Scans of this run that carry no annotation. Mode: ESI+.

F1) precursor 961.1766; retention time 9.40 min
[99.079,12]
[157.132,12]
[273.192,10]
[343.157,8]
[431.235,7]
[691.975,7]
[692.111,7]
[796.455,8]
[831.182,7]
[853.574,8]
[879.607,9]
[891.380,6]
[948.063,7]
[957.751,12]
[958.013,8]
[958.104,9]
[958.155,7]
[958.331,7]
[958.692,8]
[958.945,10]
[959.660,19]
[961.165,100]

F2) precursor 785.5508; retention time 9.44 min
[89.057,11]
[124.047,8]
[133.085,9]
[157.135,7]
[195.800,8]
[197.076,7]
[233.178,9]
[388.283,8]
[443.301,8]
[455.728,8]
[577.358,8]
[739.766,7]
[777.525,7]
[781.519,12]
[781.605,14]
[782.009,18]
[782.555,7]
[782.603,7]
[783.034,8]
[783.567,8]
[783.641,8]
[785.545,100]

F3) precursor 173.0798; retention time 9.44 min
[131.931,5]
[151.945,4]
[173.077,100]

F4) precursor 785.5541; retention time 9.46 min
[99.079,7]
[112.070,7]
[115.076,5]
[124.119,5]
[203.100,5]
[214.137,7]
[224.169,7]
[525.386,5]
[555.355,6]
[563.372,6]
[585.553,6]
[717.624,6]
[756.643,6]
[768.352,6]
[781.513,9]
[781.613,6]
[782.028,16]
[782.085,9]
[782.531,11]
[783.575,17]
[784.010,6]
[785.551,100]

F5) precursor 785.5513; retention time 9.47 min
[117.092,7]
[184.097,3]
[215.153,4]
[243.179,3]
[267.165,3]
[348.289,3]
[363.012,3]
[431.744,4]
[744.502,4]
[752.982,3]
[761.830,3]
[781.518,8]
[781.601,5]
[782.007,9]
[782.465,3]
[782.518,7]
[782.590,3]
[783.054,5]
[783.434,3]
[783.504,5]
[783.584,12]
[785.553,100]

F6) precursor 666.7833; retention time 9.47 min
[175.071,21]
[195.003,23]
[197.089,29]
[215.144,25]
[261.116,25]
[264.186,42]
[313.300,22]
[327.108,25]
[339.264,25]
[345.265,22]
[495.257,30]
[525.344,64]
[582.388,27]
[584.464,38]
[607.402,22]
[621.040,25]
[629.073,22]
[641.435,22]
[646.604,23]
[662.862,35]
[663.453,100]
[664.530,33]

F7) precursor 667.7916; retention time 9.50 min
[173.076,10]
[185.122,8]
[209.078,7]
[221.065,6]
[226.118,6]
[247.156,7]
[267.186,7]
[271.211,12]
[309.155,6]
[327.085,9]
[331.250,6]
[439.250,7]
[500.932,7]
[610.025,7]
[643.587,7]
[665.338,11]
[665.411,14]
[665.458,7]
[665.954,14]
[666.107,7]
[666.190,7]
[667.783,100]

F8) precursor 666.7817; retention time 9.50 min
[127.079,24]
[237.115,28]
[247.743,29]
[247.828,26]
[251.059,26]
[265.328,24]
[279.165,22]
[311.298,31]
[325.215,25]
[342.232,24]
[361.241,29]
[383.138,24]
[438.813,39]
[495.261,24]
[500.507,26]
[580.300,37]
[603.434,22]
[644.580,32]
[664.477,25]
[665.119,24]
[665.204,28]
[666.789,100]

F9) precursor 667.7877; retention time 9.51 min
[81.031,11]
[108.086,9]
[157.121,11]
[173.115,9]
[186.123,9]
[215.145,13]
[244.126,18]
[273.185,9]
[291.275,9]
[457.990,9]
[477.569,11]
[554.365,9]
[582.324,9]
[649.027,13]
[665.342,18]
[665.464,13]
[665.526,10]
[665.963,16]
[666.130,16]
[666.210,41]
[666.266,14]
[667.789,100]

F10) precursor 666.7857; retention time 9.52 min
[87.043,23]
[117.089,26]
[167.062,31]
[175.129,25]
[217.104,41]
[218.102,20]
[285.226,21]
[291.214,23]
[309.274,22]
[347.041,21]
[357.223,21]
[495.264,31]
[496.820,22]
[497.402,21]
[505.351,24]
[525.346,42]
[651.213,23]
[663.397,33]
[663.456,26]
[664.081,23]
[664.467,24]
[666.782,100]

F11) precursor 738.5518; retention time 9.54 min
[109.099,10]
[113.123,10]
[116.079,10]
[131.086,12]
[254.180,9]
[289.212,10]
[291.125,9]
[414.398,9]
[423.200,9]
[479.314,13]
[505.345,9]
[525.345,9]
[553.191,9]
[653.373,11]
[657.813,11]
[695.225,11]
[728.982,10]
[735.513,10]
[735.804,13]
[736.560,9]
[736.875,10]
[738.555,100]

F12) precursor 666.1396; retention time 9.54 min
[124.084,69]
[159.143,60]
[179.096,58]
[235.186,56]
[245.004,67]
[255.166,77]
[262.132,69]
[284.277,85]
[286.855,56]
[297.108,67]
[302.019,56]
[344.908,69]
[380.755,56]
[445.280,100]
[447.279,63]
[496.280,73]
[567.123,67]
[642.448,67]
[663.329,60]
[663.467,87]
[664.438,81]
[664.473,73]

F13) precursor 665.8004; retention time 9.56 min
[99.081,50]
[117.089,42]
[166.126,30]
[175.132,44]
[186.122,78]
[195.806,36]
[231.107,32]
[244.175,47]
[267.178,100]
[271.835,29]
[287.180,42]
[440.202,31]
[447.284,55]
[474.797,31]
[483.992,29]
[495.260,46]
[517.342,31]
[607.383,64]
[662.458,30]
[663.308,42]
[663.447,66]
[663.918,30]

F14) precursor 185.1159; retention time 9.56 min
[113.965,5]
[115.961,9]
[116.972,6]
[132.961,6]
[139.987,5]
[143.959,5]
[160.977,7]
[161.969,11]
[179.982,6]
[185.116,100]

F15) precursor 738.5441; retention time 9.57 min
[166.129,8]
[186.139,14]
[190.886,13]
[208.131,8]
[225.034,11]
[261.134,8]
[269.138,8]
[275.164,9]
[311.287,10]
[312.272,9]
[312.767,8]
[364.179,10]
[570.400,11]
[603.910,11]
[607.354,10]
[622.125,11]
[734.825,8]
[735.018,15]
[735.478,25]
[735.571,14]
[736.560,11]
[738.547,100]

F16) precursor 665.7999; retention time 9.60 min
[107.088,39]
[117.089,31]
[135.003,31]
[171.097,35]
[244.159,38]
[247.829,89]
[313.200,32]
[425.344,30]
[430.776,32]
[438.287,65]
[464.235,29]
[487.335,43]
[505.336,37]
[554.371,34]
[583.424,31]
[607.396,31]
[612.413,35]
[652.826,30]
[662.300,33]
[663.326,33]
[663.444,100]

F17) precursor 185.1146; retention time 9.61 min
[74.937,5]
[114.962,14]
[115.056,5]
[115.948,5]
[115.963,7]
[116.951,11]
[116.970,19]
[117.979,8]
[127.981,7]
[133.982,7]
[141.056,9]
[142.992,7]
[143.961,29]
[148.966,8]
[158.957,7]
[161.971,31]
[162.990,6]
[163.964,10]
[163.980,8]
[171.981,6]
[179.982,6]
[185.116,100]

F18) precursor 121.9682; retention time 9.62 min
[121.102,4]
[121.965,100]
[122.069,8]
[122.096,18]

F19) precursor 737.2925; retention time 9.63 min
[97.062,18]
[137.095,18]
[175.130,36]
[195.994,15]
[205.082,15]
[223.101,14]
[345.125,23]
[455.306,29]
[498.250,16]
[525.849,16]
[569.388,100]
[570.373,33]
[639.459,14]
[642.438,18]
[656.562,20]
[679.418,15]
[729.001,18]
[733.464,14]
[733.557,24]
[734.001,15]
[734.528,18]
[735.516,31]

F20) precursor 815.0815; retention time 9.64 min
[167.072,15]
[215.154,15]
[223.129,14]
[285.059,13]
[302.209,15]
[311.297,21]
[324.890,18]
[363.909,12]
[487.331,13]
[496.327,21]
[506.334,14]
[581.119,14]
[698.485,28]
[791.891,13]
[803.465,14]
[812.058,14]
[812.131,13]
[812.374,16]
[812.537,20]
[812.578,21]
[813.560,30]
[815.074,100]

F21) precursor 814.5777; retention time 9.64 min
[145.062,8]
[157.102,7]
[163.909,7]
[173.161,14]
[214.157,11]
[305.861,9]
[309.270,7]
[325.219,7]
[466.966,7]
[496.343,9]
[550.367,11]
[657.355,7]
[777.529,8]
[788.825,9]
[810.594,10]
[812.061,15]
[812.126,11]
[812.208,15]
[812.515,19]
[812.591,10]
[812.755,9]
[814.575,100]

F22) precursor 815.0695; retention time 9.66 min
[83.084,6]
[173.078,8]
[186.123,6]
[243.173,6]
[243.207,11]
[273.189,6]
[345.236,8]
[369.233,7]
[388.184,5]
[388.229,5]
[417.201,5]
[496.850,8]
[518.335,6]
[586.616,6]
[621.425,7]
[783.013,5]
[811.499,6]
[811.855,6]
[812.092,34]
[812.599,12]
[812.862,7]
[815.070,100]

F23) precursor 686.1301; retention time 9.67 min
[117.088,16]
[124.032,12]
[194.087,13]
[235.166,10]
[293.171,11]
[295.147,11]
[303.204,10]
[327.114,10]
[342.226,14]
[406.317,12]
[474.429,10]
[620.127,10]
[637.060,10]
[667.785,20]
[682.512,18]
[682.616,12]
[683.075,9]
[683.452,11]
[683.961,14]
[684.363,16]
[684.477,26]
[686.134,100]

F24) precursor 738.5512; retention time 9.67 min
[204.156,7]
[261.144,9]
[323.169,6]
[325.039,8]
[333.190,9]
[355.074,7]
[409.270,6]
[536.353,6]
[566.927,6]
[569.375,7]
[571.369,6]
[603.518,6]
[612.052,6]
[641.423,5]
[699.564,7]
[701.502,9]
[734.703,5]
[735.354,8]
[735.489,7]
[736.090,10]
[736.550,11]
[738.551,100]

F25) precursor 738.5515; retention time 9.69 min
[87.054,5]
[108.091,5]
[117.091,6]
[139.157,6]
[233.178,6]
[312.769,6]
[316.208,5]
[341.233,6]
[395.171,5]
[435.287,5]
[438.783,6]
[441.226,5]
[563.371,5]
[583.894,7]
[622.978,6]
[686.791,5]
[704.062,5]
[718.409,5]
[734.602,5]
[735.468,5]
[736.079,11]
[738.547,100]

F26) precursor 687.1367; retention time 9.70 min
[140.106,8]
[229.167,12]
[249.109,9]
[305.861,7]
[325.219,10]
[337.304,7]
[403.184,8]
[545.890,8]
[555.377,8]
[587.492,8]
[625.381,9]
[667.466,9]
[683.417,12]
[683.986,8]
[684.481,16]
[684.633,8]
[684.810,13]
[684.977,20]
[685.027,8]
[685.320,10]
[685.441,50]
[687.137,100]

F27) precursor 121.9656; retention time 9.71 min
[83.060,6]
[93.059,6]
[121.965,100]

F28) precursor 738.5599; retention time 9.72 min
[179.144,7]
[221.152,8]
[250.984,6]
[259.855,7]
[261.177,9]
[413.221,6]
[428.885,7]
[437.784,7]
[477.566,9]
[512.682,7]
[513.337,7]
[569.368,11]
[639.425,8]
[687.814,7]
[722.897,7]
[734.703,7]
[735.106,9]
[735.344,6]
[736.466,8]
[736.563,11]
[736.944,6]
[738.558,100]

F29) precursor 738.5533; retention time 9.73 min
[153.107,5]
[177.051,5]
[284.231,5]
[353.214,5]
[365.196,7]
[411.371,5]
[458.303,6]
[569.304,5]
[569.379,5]
[583.505,5]
[594.383,5]
[603.422,6]
[681.174,5]
[686.807,5]
[698.337,5]
[702.453,5]
[729.376,6]
[735.482,7]
[736.086,6]
[736.459,6]
[736.579,8]
[738.556,100]

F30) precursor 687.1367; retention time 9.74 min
[157.105,4]
[175.003,3]
[247.170,5]
[267.182,3]
[325.209,3]
[351.230,4]
[353.065,3]
[364.251,4]
[495.327,3]
[505.351,5]
[571.405,3]
[642.225,3]
[683.318,5]
[683.442,4]
[683.969,5]
[684.474,11]
[684.958,10]
[685.196,4]
[685.373,4]
[685.443,14]
[685.473,17]
[687.135,100]

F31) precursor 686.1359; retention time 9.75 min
[117.090,22]
[137.103,10]
[215.144,14]
[217.111,12]
[244.168,13]
[338.211,12]
[389.256,13]
[393.294,12]
[409.274,11]
[419.214,10]
[467.804,17]
[512.836,15]
[560.683,9]
[635.560,11]
[666.457,14]
[682.449,12]
[682.963,13]
[683.464,16]
[683.989,18]
[684.175,11]
[684.459,15]
[686.131,100]

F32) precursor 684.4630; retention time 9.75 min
[90.049,71]
[133.068,86]
[166.126,76]
[215.144,67]
[244.165,81]
[247.826,86]
[311.298,79]
[327.169,69]
[329.046,71]
[351.220,69]
[360.756,81]
[467.298,64]
[467.346,76]
[554.340,74]
[609.384,76]
[634.349,93]
[664.514,83]
[680.980,93]
[681.446,90]
[681.970,90]
[682.528,93]
[684.453,100]

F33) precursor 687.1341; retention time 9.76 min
[81.030,5]
[115.068,3]
[157.101,3]
[175.135,3]
[231.166,3]
[247.821,4]
[267.176,3]
[305.867,6]
[332.193,4]
[380.243,3]
[402.939,4]
[403.203,4]
[467.314,4]
[676.650,4]
[679.837,4]
[681.554,5]
[684.466,13]
[684.975,12]
[685.138,5]
[685.370,4]
[685.443,22]
[687.138,100]

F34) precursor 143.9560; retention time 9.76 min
[115.962,2]
[116.975,2]
[121.966,100]
[122.972,2]
[123.965,2]
[124.166,2]
[131.961,27]

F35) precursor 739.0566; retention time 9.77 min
[85.102,6]
[166.135,6]
[167.050,7]
[173.079,6]
[247.826,6]
[251.125,8]
[282.112,7]
[310.293,7]
[357.226,7]
[583.391,7]
[602.461,7]
[686.796,15]
[687.812,14]
[713.834,8]
[715.499,7]
[720.493,6]
[735.488,7]
[735.989,6]
[736.078,6]
[736.589,20]
[737.545,7]
[739.059,100]

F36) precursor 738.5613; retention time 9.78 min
[109.054,6]
[137.058,6]
[147.031,5]
[219.128,4]
[231.159,5]
[233.175,4]
[247.046,7]
[263.251,4]
[285.021,5]
[311.329,7]
[369.391,5]
[390.247,5]
[417.257,7]
[460.815,4]
[467.810,5]
[567.368,5]
[686.796,7]
[714.351,4]
[734.557,6]
[735.578,5]
[736.597,10]
[738.555,100]

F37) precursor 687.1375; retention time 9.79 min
[99.084,4]
[117.089,4]
[175.129,8]
[254.168,3]
[266.840,3]
[267.177,5]
[273.190,4]
[311.187,3]
[344.905,4]
[421.859,3]
[441.307,3]
[459.198,3]
[593.644,3]
[677.458,4]
[680.804,3]
[684.382,5]
[684.470,12]
[684.956,12]
[685.134,3]
[685.381,5]
[685.444,13]
[687.134,100]

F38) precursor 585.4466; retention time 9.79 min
[132.985,10]
[140.109,8]
[169.048,6]
[211.095,6]
[261.134,6]
[301.147,6]
[319.138,7]
[339.117,8]
[407.174,6]
[409.229,8]
[454.986,12]
[529.381,11]
[530.391,8]
[538.056,6]
[558.022,10]
[567.247,8]
[580.985,7]
[583.103,6]
[583.244,8]
[583.295,16]
[583.383,11]
[585.454,100]

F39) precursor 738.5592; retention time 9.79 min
[108.084,6]
[111.042,6]
[167.016,5]
[173.075,11]
[174.003,4]
[177.127,5]
[198.887,5]
[344.779,7]
[361.301,6]
[369.053,7]
[433.299,5]
[491.333,5]
[566.476,5]
[686.802,5]
[687.160,5]
[702.746,6]
[734.690,7]
[735.506,7]
[736.090,11]
[736.522,9]
[736.986,6]
[738.554,100]

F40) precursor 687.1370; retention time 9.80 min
[117.088,4]
[157.100,4]
[265.098,2]
[273.189,4]
[302.209,4]
[305.869,4]
[313.208,3]
[429.281,3]
[438.779,2]
[505.337,3]
[632.382,3]
[642.754,3]
[679.466,3]
[683.340,3]
[683.429,3]
[684.453,10]
[684.513,3]
[684.969,5]
[685.116,2]
[685.430,11]
[685.480,4]
[687.138,100]

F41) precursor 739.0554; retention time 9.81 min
[117.054,5]
[117.090,7]
[170.027,4]
[173.066,5]
[198.082,4]
[221.118,4]
[311.322,6]
[554.385,4]
[584.394,6]
[608.740,5]
[686.805,8]
[687.125,5]
[687.470,11]
[697.566,6]
[735.474,6]
[735.983,4]
[736.075,4]
[736.580,9]
[736.992,4]
[737.343,4]
[737.508,8]
[739.050,100]

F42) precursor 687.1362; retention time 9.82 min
[123.041,4]
[124.086,4]
[186.124,5]
[206.131,4]
[215.146,4]
[247.827,9]
[267.173,4]
[293.206,3]
[305.880,3]
[343.189,4]
[367.104,5]
[371.252,4]
[389.274,4]
[493.849,3]
[525.844,7]
[574.389,4]
[679.455,6]
[684.976,6]
[685.296,4]
[685.438,17]
[685.482,8]
[687.137,100]

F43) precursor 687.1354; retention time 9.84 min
[117.091,5]
[137.053,4]
[186.129,5]
[237.110,4]
[262.191,4]
[267.181,7]
[273.191,3]
[286.857,4]
[296.105,3]
[325.216,4]
[344.900,3]
[389.245,4]
[438.785,4]
[474.814,4]
[496.848,4]
[505.331,4]
[683.992,4]
[684.967,5]
[685.432,6]
[685.468,7]
[685.528,5]
[687.135,100]

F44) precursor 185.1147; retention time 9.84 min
[114.955,13]
[115.961,6]
[116.952,10]
[116.973,8]
[116.992,8]
[117.979,20]
[119.969,6]
[126.970,7]
[133.972,10]
[140.993,5]
[142.994,6]
[143.960,14]
[144.949,4]
[145.951,5]
[150.957,9]
[156.987,5]
[161.973,25]
[179.979,5]
[185.114,100]

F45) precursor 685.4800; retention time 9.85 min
[175.134,29]
[179.093,30]
[249.114,45]
[279.156,32]
[287.182,30]
[302.703,29]
[330.220,30]
[331.225,29]
[336.995,32]
[389.260,47]
[418.268,31]
[467.970,33]
[532.353,33]
[573.081,34]
[621.975,33]
[622.415,38]
[638.967,38]
[647.778,43]
[648.669,35]
[683.517,44]
[683.768,32]
[685.480,100]

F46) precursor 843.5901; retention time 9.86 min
[79.051,10]
[151.111,8]
[323.021,8]
[349.161,10]
[351.256,15]
[380.264,8]
[448.316,8]
[503.030,8]
[529.366,9]
[622.402,11]
[679.434,8]
[762.342,9]
[822.236,10]
[840.305,8]
[840.350,10]
[840.581,36]
[840.852,12]
[841.087,14]
[841.221,15]
[841.332,14]
[841.584,17]
[843.597,100]

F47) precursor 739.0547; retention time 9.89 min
[186.976,6]
[293.199,6]
[299.875,6]
[310.280,5]
[313.273,5]
[349.174,6]
[351.242,5]
[428.846,6]
[487.321,7]
[554.374,7]
[569.010,5]
[569.385,8]
[592.975,5]
[676.976,6]
[687.131,10]
[716.487,5]
[736.076,6]
[736.494,10]
[736.578,8]
[736.998,6]
[737.493,9]
[739.053,100]

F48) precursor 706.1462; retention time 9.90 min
[81.031,9]
[185.123,6]
[217.098,9]
[366.245,7]
[397.227,8]
[399.226,6]
[420.969,6]
[451.787,9]
[475.238,8]
[555.327,9]
[590.372,7]
[621.414,8]
[639.487,7]
[679.450,8]
[687.470,9]
[702.443,10]
[703.525,13]
[703.963,8]
[704.019,11]
[704.163,9]
[704.507,12]
[706.151,100]

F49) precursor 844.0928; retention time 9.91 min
[137.056,6]
[186.127,7]
[365.306,6]
[385.751,7]
[387.247,8]
[495.313,7]
[569.408,9]
[570.704,7]
[611.404,7]
[786.539,7]
[823.233,10]
[840.091,23]
[840.333,16]
[840.569,28]
[840.830,9]
[840.921,19]
[841.086,11]
[841.242,11]
[841.579,12]
[841.906,12]
[842.250,18]
[844.098,100]

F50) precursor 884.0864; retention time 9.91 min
[104.010,9]
[142.934,9]
[173.070,9]
[183.065,10]
[197.112,11]
[255.119,9]
[309.284,18]
[409.327,10]
[563.401,11]
[583.166,11]
[787.507,9]
[796.528,15]
[848.587,10]
[880.268,23]
[880.605,37]
[880.941,44]
[881.064,16]
[881.120,10]
[881.614,17]
[882.071,9]
[882.368,11]
[884.087,100]

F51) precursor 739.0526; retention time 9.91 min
[81.067,3]
[101.057,5]
[101.082,5]
[173.000,5]
[211.244,4]
[289.138,4]
[313.199,5]
[329.150,5]
[329.179,4]
[487.335,3]
[512.663,3]
[525.852,3]
[729.081,3]
[735.396,3]
[735.471,7]
[735.522,4]
[736.500,9]
[736.572,7]
[736.943,5]
[737.008,4]
[737.494,7]
[739.058,100]

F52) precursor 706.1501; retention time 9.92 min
[87.046,6]
[118.097,10]
[175.132,12]
[184.953,7]
[186.129,6]
[237.108,8]
[265.176,8]
[396.275,10]
[458.293,7]
[487.809,12]
[494.380,7]
[602.426,11]
[612.902,8]
[692.681,9]
[702.368,8]
[703.002,11]
[703.486,7]
[704.011,16]
[704.153,8]
[704.463,9]
[704.496,12]
[706.145,100]

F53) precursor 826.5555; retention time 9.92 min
[108.099,10]
[159.139,12]
[185.134,10]
[505.833,11]
[587.655,10]
[709.985,11]
[727.189,10]
[779.902,10]
[783.043,12]
[822.226,35]
[822.570,88]
[822.900,100]
[823.156,21]
[823.238,61]
[823.512,18]
[823.570,70]
[824.056,13]
[824.197,10]
[824.531,11]
[824.598,11]
[824.818,10]
[826.547,40]

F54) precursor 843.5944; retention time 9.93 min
[309.268,9]
[327.148,8]
[411.161,8]
[416.253,9]
[559.907,15]
[612.413,8]
[700.431,8]
[732.976,8]
[802.097,9]
[802.157,9]
[822.886,9]
[839.567,23]
[840.062,47]
[840.279,9]
[840.337,26]
[840.569,47]
[840.984,8]
[841.073,22]
[841.236,28]
[841.554,21]
[841.918,23]
[843.596,100]

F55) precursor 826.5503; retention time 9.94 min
[123.044,9]
[173.160,8]
[235.133,7]
[253.143,11]
[260.132,8]
[283.263,8]
[284.263,8]
[334.961,8]
[374.756,9]
[453.792,10]
[455.244,9]
[569.377,10]
[780.471,8]
[799.043,8]
[822.242,36]
[822.569,100]
[822.899,96]
[823.229,36]
[823.571,25]
[823.909,11]
[824.596,8]
[826.548,43]

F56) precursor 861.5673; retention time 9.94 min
[137.108,52]
[161.020,52]
[239.200,60]
[275.142,50]
[306.199,45]
[327.070,45]
[371.308,55]
[371.803,47]
[443.197,45]
[582.377,60]
[708.449,43]
[717.497,43]
[780.485,100]
[812.790,43]
[857.554,55]
[857.892,59]
[858.083,90]
[858.267,55]
[858.618,60]
[859.065,84]
[859.105,71]
[859.593,71]

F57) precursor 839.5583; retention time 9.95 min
[173.080,14]
[184.892,10]
[280.170,11]
[302.207,12]
[309.278,39]
[313.198,10]
[407.261,10]
[483.365,10]
[606.998,11]
[670.449,11]
[754.346,11]
[758.995,18]
[772.518,12]
[780.984,12]
[781.058,11]
[835.558,20]
[836.036,11]
[836.522,11]
[837.105,15]
[837.544,30]
[837.694,12]
[839.566,100]

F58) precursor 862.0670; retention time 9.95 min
[108.077,10]
[225.042,9]
[240.080,9]
[287.188,9]
[305.098,9]
[309.276,16]
[348.172,9]
[409.933,10]
[523.079,9]
[529.835,10]
[533.057,11]
[592.852,8]
[666.457,9]
[693.943,10]
[694.473,8]
[707.440,11]
[712.455,9]
[782.530,15]
[827.050,13]
[838.073,10]
[859.607,9]
[862.072,100]

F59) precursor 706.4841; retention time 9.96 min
[179.069,4]
[186.117,4]
[217.102,4]
[247.831,4]
[267.179,5]
[286.182,5]
[394.768,4]
[419.276,4]
[467.305,4]
[496.336,3]
[512.519,4]
[535.050,4]
[565.378,5]
[619.411,3]
[624.697,4]
[703.078,4]
[703.478,6]
[703.807,4]
[704.003,8]
[704.511,7]
[704.824,5]
[706.480,100]

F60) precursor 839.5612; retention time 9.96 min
[163.036,11]
[310.279,16]
[365.158,9]
[405.290,13]
[447.299,8]
[474.982,9]
[532.694,14]
[653.747,10]
[673.441,10]
[695.977,8]
[698.913,8]
[706.478,8]
[706.811,12]
[717.516,8]
[728.996,9]
[747.965,8]
[751.986,10]
[804.545,19]
[830.555,11]
[837.569,18]
[837.650,17]
[839.562,100]

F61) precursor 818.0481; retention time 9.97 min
[186.130,32]
[239.088,21]
[295.147,16]
[309.284,22]
[379.739,25]
[398.281,18]
[466.325,28]
[526.367,16]
[554.374,16]
[563.309,18]
[706.481,31]
[777.567,20]
[780.664,17]
[814.052,17]
[814.547,32]
[815.071,19]
[815.272,19]
[815.575,25]
[816.040,24]
[816.078,37]
[816.255,18]
[818.038,100]

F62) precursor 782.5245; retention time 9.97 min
[131.057,9]
[132.988,9]
[180.982,7]
[223.091,9]
[379.152,8]
[384.258,8]
[445.296,7]
[446.300,9]
[467.329,7]
[511.358,9]
[526.401,7]
[540.356,9]
[671.442,10]
[715.057,7]
[716.905,8]
[718.736,7]
[738.766,9]
[748.510,12]
[760.491,7]
[779.033,9]
[781.022,8]
[782.524,100]

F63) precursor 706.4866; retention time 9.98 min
[140.075,3]
[175.128,3]
[185.115,6]
[227.814,4]
[266.843,4]
[285.206,3]
[293.211,5]
[325.227,3]
[344.158,3]
[380.238,3]
[658.892,3]
[686.803,4]
[702.996,4]
[703.369,3]
[703.469,4]
[703.522,3]
[704.171,4]
[704.494,7]
[704.658,5]
[704.827,4]
[704.946,4]
[706.484,100]
